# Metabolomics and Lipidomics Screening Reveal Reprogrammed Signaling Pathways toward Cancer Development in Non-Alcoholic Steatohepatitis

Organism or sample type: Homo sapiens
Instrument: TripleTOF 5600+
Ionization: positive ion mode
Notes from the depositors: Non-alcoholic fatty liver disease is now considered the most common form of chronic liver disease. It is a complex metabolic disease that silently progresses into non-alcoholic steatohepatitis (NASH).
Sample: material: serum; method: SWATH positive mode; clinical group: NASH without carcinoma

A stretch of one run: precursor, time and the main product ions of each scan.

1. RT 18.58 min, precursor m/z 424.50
+++ 33-100%: 400.3402, 401.3433
++ 8-33%: 85.0274, 402.3503
+ 0-8%: 112.8950, 177.1091, 239.2379, 341.2660, 381.1780, 390.2649, 397.1501, 399.0734, 403.3482, 408.2907, 413.2421, 415.3199, 417.2578

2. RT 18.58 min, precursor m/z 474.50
+++ 33-100%: 292.3029, 464.3174, 465.3232
++ 8-33%: 184.0737, 310.3116, 446.3071, 466.3313
+ 0-8%: 104.1091, 147.0708, 293.3028, 311.3171, 341.0219, 363.3143, 390.2755, 397.1566, 401.2750, 423.2973, 429.0924, 443.2557, 445.1256, 446.1228, 447.3127, 448.3137, 451.3646, 461.2874, 467.3361, 468.3111, 468.3886

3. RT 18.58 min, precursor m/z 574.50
+++ 33-100%: 495.3866, 508.3741, 512.4158, 513.4210, 527.2514, 550.3651, 553.3160, 556.4346, 559.3842, 560.3138, 561.3135, 563.2052, 570.3564
++ 8-33%: 104.1072, 133.0854, 184.0737, 489.3245, 501.2395, 510.3722, 511.2800, 539.4028, 551.3223, 554.3185, 562.3369, 564.2046, 564.4415, 571.3570, 572.3798

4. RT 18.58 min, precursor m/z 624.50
+++ 33-100%: 355.0667, 546.3330, 556.4420, 605.4540, 606.4542, 607.2272, 610.1833, 620.4339
++ 8-33%: 133.0862, 221.0829, 281.0508, 356.0738, 487.2578, 533.3395, 539.4160, 547.3306, 548.3300, 557.4431, 600.4628, 601.4642, 603.4063, 607.4701, 608.2391, 611.1866, 612.1882, 613.1760, 621.3762, 621.4368

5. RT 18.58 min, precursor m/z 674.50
+++ 33-100%: 343.2243, 365.2068, 381.1807, 600.4686, 651.2589, 664.4630, 665.4471
++ 8-33%: 184.0706, 303.2327, 343.1062, 344.2277, 359.1974, 366.2068, 397.1524, 546.3303, 577.3748, 601.4695, 647.4358, 652.2645, 653.2620
+ 0-8%: 360.1972, 429.0854, 540.2218, 621.3952, 663.4409, 666.3896, 666.4757, 667.3849

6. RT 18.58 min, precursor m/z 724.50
+++ 33-100%: 381.1832, 397.1575
++ 8-33%: 184.0746, 382.1861, 383.1782, 398.1617, 399.1598, 644.4993, 703.5790, 704.5796, 708.4894
+ 0-8%: 400.1599, 422.3282, 546.3331, 621.4045, 645.5062, 682.4622, 683.4624, 701.4094, 702.4238, 705.5901, 709.4938, 717.4045

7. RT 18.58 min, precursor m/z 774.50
+++ 33-100%: 184.0753, 397.1588, 755.3439, 756.5491, 760.5912, 761.5894
++ 8-33%: 398.1620, 399.1595, 438.2964, 464.3158, 546.3359, 548.3256, 688.5211, 739.4855, 752.5234, 753.5070, 754.4400, 756.3525, 757.3677, 757.5599, 758.2172, 758.5660, 759.2261, 759.5775, 762.5922, 767.5455, 768.5703, 769.5864

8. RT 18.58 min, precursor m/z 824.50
+++ 33-100%: 184.0737, 530.3618, 806.5797, 807.5778
++ 8-33%: 397.1556, 471.2875, 486.2932, 524.2521, 531.3677, 546.3368, 548.3215, 732.5406, 808.5868, 810.6063, 811.5999, 815.3165, 817.4811, 818.4971, 820.5460, 822.5523
+ 0-8%: 502.2753, 547.3347, 809.5865, 812.5177, 812.6208, 813.3069, 816.3245, 821.5245

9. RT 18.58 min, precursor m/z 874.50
+++ 33-100%: 530.3566, 546.3312
++ 8-33%: 531.3630, 532.3397, 540.2205, 547.3341, 548.3209, 549.3162
+ 0-8%: 397.1570, 471.2812, 487.2581, 531.0403, 533.3464, 541.2269, 542.2321, 544.3237, 550.3260, 563.2131, 570.3578, 776.5797, 853.4351, 856.4775, 856.5701, 861.4929, 862.4963, 871.3845, 872.4115, 872.5753

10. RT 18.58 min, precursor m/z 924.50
+++ 33-100%: 546.3326, 548.3185, 904.5275
++ 8-33%: 400.3383, 464.3149, 547.3339, 549.3295, 586.3220, 905.5289, 906.5186, 907.7156
+ 0-8%: 397.1530, 487.2643, 530.3575, 545.3278, 560.3113, 587.3273, 902.4931, 903.5150, 907.4832, 907.5357, 908.6863, 910.4935, 911.4807, 915.4003, 916.4179, 918.4579, 921.5140

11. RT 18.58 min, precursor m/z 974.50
+++ 33-100%: 508.3776, 546.3322, 548.3160
++ 8-33%: 359.2057, 397.1536, 509.3806, 510.3527, 530.3628, 532.3373, 540.2144, 547.3392, 549.3230, 607.2292, 954.4316, 956.3668, 958.3941, 960.4274, 961.1570, 962.4846, 963.4597, 964.4805, 965.5246, 971.5469, 971.6798
+ 0-8%: 487.2489, 502.2649, 586.3213, 969.6287

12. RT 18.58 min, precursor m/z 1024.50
+++ 33-100%: 381.1817, 397.1564, 546.3342, 548.3169, 717.3975, 1015.7535
++ 8-33%: 365.2129, 382.1881, 383.1793, 398.1587, 399.1552, 508.3830, 540.2259, 547.3440, 586.3296, 685.4462, 701.4194, 702.4228, 718.3945, 719.3937, 723.4034, 725.5680, 1006.6091, 1007.6248, 1016.7586, 1017.7308, 1018.7527, 1019.7288

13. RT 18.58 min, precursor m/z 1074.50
+++ 33-100%: 546.3328, 547.3415, 548.3171, 1053.7024, 1054.6971, 1055.7006, 1056.7153
++ 8-33%: 397.1592, 530.3622, 549.3217, 586.3351, 739.3766, 740.3835, 741.5349, 755.3450, 756.3577, 758.3546, 1054.4042, 1054.7567, 1057.6766, 1067.6824, 1072.6117
+ 0-8%: 695.2960, 741.4000, 1053.0726, 1061.4553, 1068.7084, 1070.6014

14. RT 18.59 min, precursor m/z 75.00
+++ 33-100%: 59.0501
++ 8-33%: 53.0035, 55.0538, 60.0796, 61.0307, 65.0389, 69.0456
+ 0-8%: 50.0160, 51.0211, 58.0356, 58.0701, 60.0475, 63.0226, 67.0517, 67.9939, 70.0640, 72.0802

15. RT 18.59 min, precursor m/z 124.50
+++ 33-100%: 58.0643, 59.0489, 118.0846
++ 8-33%: 59.0710, 60.0459, 65.0380, 67.0546, 72.0816, 73.0646, 77.0372, 91.0535, 93.0610, 95.0832, 108.0767, 114.0859, 115.0539, 119.0872, 121.0278, 122.0966
+ 0-8%: 53.0371, 70.0637, 79.0530, 81.0705, 103.0533, 105.0673, 114.0439, 116.0621, 120.0836

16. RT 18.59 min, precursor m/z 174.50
+++ 33-100%: 91.0551, 105.0707, 117.0688, 149.0214, 157.0947, 158.1546
++ 8-33%: 65.0394, 73.0638, 79.0537, 93.0735, 102.0910, 107.0861, 115.0561, 119.0859, 129.0706, 131.0865, 133.1025, 135.0469, 141.0697, 149.1072, 153.0792, 155.0850, 162.1169, 163.0378, 163.0703, 164.1194, 165.0722, 170.0975

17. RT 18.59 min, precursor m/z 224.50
+++ 33-100%: 91.0556, 119.0869, 131.0870, 133.1024, 145.1015, 149.0244, 159.0673, 205.1594, 217.1086
++ 8-33%: 55.0552, 67.0557, 77.0403, 79.0550, 93.0695, 105.0710, 117.0708, 121.1026, 128.0630, 129.0724, 135.1198, 137.0979, 147.0811, 165.0655, 189.1663, 201.1092, 213.1665, 219.1780, 220.1803

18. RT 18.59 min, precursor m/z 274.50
+++ 33-100%: 149.0244
++ 8-33%: 129.0708, 131.0868, 150.0280, 267.2136
+ 0-8%: 57.0704, 81.0701, 95.0860, 119.0848, 121.0302, 133.1007, 141.0691, 145.1018, 155.0873, 157.1026, 159.0821, 169.1056, 183.1177, 189.1649, 197.1319, 201.0486, 201.1351, 205.0886, 211.1531, 241.1992, 256.3012, 268.2130, 270.3167

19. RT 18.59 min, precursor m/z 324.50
+++ 33-100%: 105.0689, 117.0687, 119.0845, 129.0686, 131.0844, 133.1000, 145.0997, 157.1002, 183.1168, 201.1286, 267.2106, 285.2199, 303.2301, 304.2344
++ 8-33%: 67.0539, 81.0695, 91.0532, 141.0687, 143.0845, 159.1158, 161.1311, 169.0999, 175.1472, 187.1126, 219.1379, 233.1534, 243.2098, 286.2243

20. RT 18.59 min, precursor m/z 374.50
+++ 33-100%: 359.1972, 360.2019
++ 8-33%: 85.0273, 149.0220, 163.0741, 335.2781, 341.2654, 361.1972, 365.2026
+ 0-8%: 105.0317, 129.0610, 130.0497, 133.0845, 147.0773, 161.0972, 164.0804, 239.2371, 265.2494, 285.2231, 303.2363, 319.2869, 341.0932, 354.3329, 362.2002, 365.1390, 365.2906, 366.2038, 371.2293

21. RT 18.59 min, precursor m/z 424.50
+++ 33-100%: 400.3419, 401.3451
++ 8-33%: 85.0278, 402.3479
+ 0-8%: 112.8970, 114.8920, 144.1008, 341.2673, 342.2762, 365.2108, 379.2271, 381.1808, 395.2912, 397.1573, 401.1555, 408.2863, 410.2971, 412.3189, 413.2958, 415.3161, 417.2580

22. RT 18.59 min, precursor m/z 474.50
+++ 33-100%: 464.3157, 465.3211
++ 8-33%: 292.2998, 310.3116, 446.3034, 466.3265
+ 0-8%: 112.8950, 147.0681, 184.0729, 293.3045, 311.3136, 341.0184, 363.3089, 381.1753, 390.2786, 397.1565, 423.2943, 429.0904, 443.2518, 445.1216, 446.1247, 447.3076, 448.3145, 451.3571, 461.2925, 463.2637, 467.3305, 468.3139

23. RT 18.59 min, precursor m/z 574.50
+++ 33-100%: 104.1083, 489.3220, 495.3905, 512.4181, 527.2545, 550.3508, 553.3132, 556.4404, 560.3146, 562.3342, 563.2104, 570.3530
++ 8-33%: 89.0605, 133.0872, 177.1137, 501.2385, 508.3812, 511.2867, 513.4242, 539.4135, 554.3140, 555.3202, 557.4518, 559.3814, 561.3139, 564.2115, 564.4417, 572.3735

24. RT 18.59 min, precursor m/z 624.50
+++ 33-100%: 546.3283, 556.4419, 605.4568, 606.4602, 607.2319, 610.1789, 620.4341
++ 8-33%: 341.3052, 355.0681, 356.0716, 533.3402, 539.4092, 547.3310, 548.3168, 557.4415, 600.4621, 601.4557, 603.4045, 606.2965, 607.4657, 608.2404, 609.2383, 611.1832, 612.1716, 620.2626, 621.3909, 621.4379, 622.4405

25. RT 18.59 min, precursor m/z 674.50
+++ 33-100%: 343.2251, 359.1994, 365.2078, 381.1803, 600.4709, 651.2538, 664.4648
++ 8-33%: 184.0725, 303.2326, 304.2336, 343.1096, 344.2298, 360.2018, 366.2098, 397.1569, 429.0887, 546.3293, 577.3666, 601.4664, 647.4429, 652.2570, 653.2573, 665.4553
+ 0-8%: 338.2723, 341.0175, 361.2000, 548.3321, 671.4415

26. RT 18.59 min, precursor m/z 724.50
+++ 33-100%: 381.1821, 397.1558, 398.1599, 703.5770
++ 8-33%: 184.0751, 382.1862, 383.1837, 399.1559, 644.4952, 704.5818, 708.4865
+ 0-8%: 400.1548, 422.3217, 621.3978, 645.5051, 682.4590, 701.4133, 702.4185, 705.5814, 707.4106, 709.4825, 717.3855, 718.3687

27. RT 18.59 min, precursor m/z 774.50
+++ 33-100%: 184.0741, 397.1550, 464.3126, 752.5065, 755.3454, 756.5591, 758.5625, 760.5859, 761.5875
++ 8-33%: 398.1567, 438.3042, 546.3312, 548.3258, 688.5229, 751.3938, 753.5173, 756.3563, 757.3464, 757.5625, 758.2274, 759.2308, 759.5825, 762.5942, 767.3698, 767.5370, 768.4979, 768.5890, 769.5844

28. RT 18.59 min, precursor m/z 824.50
+++ 33-100%: 184.0742, 530.3594, 806.5751, 807.5760, 810.5995
++ 8-33%: 397.1543, 531.3606, 546.3336, 548.3190, 800.5486, 808.5812, 809.5861, 811.6124, 813.2948, 815.2997, 817.4810, 818.5057, 819.5099, 820.5193, 821.5256, 822.5465
+ 0-8%: 471.2873, 524.2585, 547.3449, 732.5529, 804.5730, 811.6896, 814.7579

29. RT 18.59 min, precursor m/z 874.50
+++ 33-100%: 530.3600, 546.3342
++ 8-33%: 531.3624, 532.3470, 540.2252, 547.3390, 548.3196, 549.3234, 871.3839, 872.5731
+ 0-8%: 397.1571, 471.2776, 487.2555, 533.3404, 541.2402, 544.3220, 547.2330, 560.3185, 563.2039, 570.3551, 850.5844, 852.6022, 856.5463, 857.5106, 861.5124, 866.4646, 867.5601, 871.2545

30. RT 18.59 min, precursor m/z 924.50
+++ 33-100%: 546.3326, 586.3257, 904.5201
++ 8-33%: 464.3188, 547.3411, 548.3276, 587.3362, 607.2339, 905.5219, 906.5217, 907.5192, 907.7207, 915.4144
+ 0-8%: 397.1585, 465.3089, 487.2595, 508.3701, 530.3584, 544.3228, 549.3336, 588.3244, 608.2393, 616.1686, 620.2554, 908.2710, 912.3553, 914.4295, 922.5254
